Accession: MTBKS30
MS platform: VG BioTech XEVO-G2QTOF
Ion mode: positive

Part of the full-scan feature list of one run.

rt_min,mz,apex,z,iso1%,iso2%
6.51,268.178,4.9e2,-,-,-
6.51,153.125,2.1e2,-,-,-
6.51,437.277,2.1e2,-,-,-
6.51,608.288,1.8e2,-,-,-
6.51,182.988,1.2e2,-,-,-
6.52,527.241,6.6e2,-,-,-
6.52,751.399,6.4e2,-,-,-
6.52,171.100,6.1e2,-,-,-
6.52,941.540,4.5e2,-,-,-
6.52,312.205,3.7e2,-,-,-
6.52,284.170,2.5e2,-,-,-
6.52,303.235,2.0e2,-,-,-
6.52,255.214,1.9e2,-,-,-
6.52,444.328,1.8e2,-,-,-
6.52,535.236,1.8e2,-,-,-
6.52,285.226,1.7e2,-,-,-
6.53,265.160,5.9e2,-,-,-
6.53,454.262,4.7e2,1,49,-
6.53,417.242,2.8e2,-,-,-
6.53,263.142,2.0e2,-,-,-
6.54,487.269,5.4e2,-,-,-
6.54,90.507,1.5e2,-,-,-
6.54,149.932,1.3e2,-,-,-
6.54,184.989,1.2e2,-,-,-
6.56,516.329,3.6e2,-,-,-
6.56,444.315,2.5e2,-,-,-
6.56,201.166,2.2e2,-,-,-
6.56,110.022,1.7e2,-,-,-
6.57,186.954,1.8e2,-,-,-
6.57,530.311,1.7e2,-,-,-
6.57,434.243,1.7e2,-,-,-
6.57,147.120,1.3e2,-,-,-
6.58,469.254,6.5e2,1,31,-
6.58,472.273,5.9e2,-,-,-
6.58,171.145,2.1e2,-,-,-
6.58,452.255,1.8e2,-,-,-
6.58,231.049,1.7e2,-,-,-
6.58,434.231,1.6e2,-,-,-
6.58,127.040,1.4e2,-,-,-
6.58,662.260,1.2e2,-,-,-
6.58,441.300,3.6e2,1,29,-
6.58,303.233,2.2e2,-,-,-
6.58,415.235,2.0e2,-,-,-
6.58,295.214,1.8e2,-,-,-
6.58,449.219,1.4e2,-,-,-
6.59,706.364,2.3e2,-,-,-
6.59,451.259,2.2e2,-,-,-
6.59,588.348,1.8e2,-,-,-
6.59,135.117,1.4e2,-,-,-
6.59,505.262,1.4e2,-,-,-
6.59,661.253,3.2e2,-,-,-
6.59,293.210,2.0e2,-,-,-
6.59,532.340,1.8e2,-,-,-
6.59,111.521,1.6e2,-,-,-
6.59,415.227,1.5e2,-,-,-
6.59,551.291,1.4e2,-,-,-
6.59,691.371,1.3e2,-,-,-
6.59,154.989,1.3e2,-,-,-
6.60,425.306,7.0e2,-,-,-
6.60,287.235,5.7e2,-,-,-
6.60,449.234,2.7e2,-,-,-
6.60,527.192,2.6e2,-,-,-
6.60,147.116,1.6e2,-,-,-
6.60,365.140,6.5e2,-,-,-
6.60,506.306,1.6e2,-,-,-
6.60,147.930,1.5e2,-,-,-
6.60,269.183,1.4e2,-,-,-
6.60,153.130,1.4e2,-,-,-
6.60,161.130,1.2e2,-,-,-
6.61,433.234,4.6e2,-,-,-
6.61,184.984,2.1e2,-,-,-
6.61,186.959,1.3e2,-,-,-
6.61,465.227,6.6e2,1,19,-
6.61,235.169,1.7e2,-,-,-
6.61,535.234,1.4e2,-,-,-
6.61,185.152,1.3e2,-,-,-
6.61,443.310,3.2e2,-,-,-
6.61,483.271,1.7e2,-,-,-
6.61,493.182,1.4e2,-,-,-
6.62,466.238,2.8e2,-,-,-
6.62,311.226,2.5e2,-,-,-
6.62,130.966,2.0e2,-,-,-
6.62,169.974,1.8e2,-,-,-
6.62,583.219,1.6e2,-,-,-
6.62,186.951,1.5e2,-,-,-
6.62,142.123,1.5e2,-,-,-
6.62,415.222,1.3e2,-,-,-
6.62,567.243,1.2e2,-,-,-
6.62,564.350,1.2e2,-,-,-
6.62,507.217,1.8e2,-,-,-
6.62,567.227,1.6e2,-,-,-
6.62,515.309,1.6e2,-,-,-
6.62,527.241,1.4e2,-,-,-
6.62,237.178,1.2e2,-,-,-
6.63,259.205,6.4e2,-,-,-
6.63,472.274,4.3e2,-,-,-
6.63,447.216,1.7e2,-,-,-
6.63,426.310,1.6e2,-,-,-
6.63,407.291,3.9e2,-,-,-
6.63,201.162,2.3e2,-,-,-
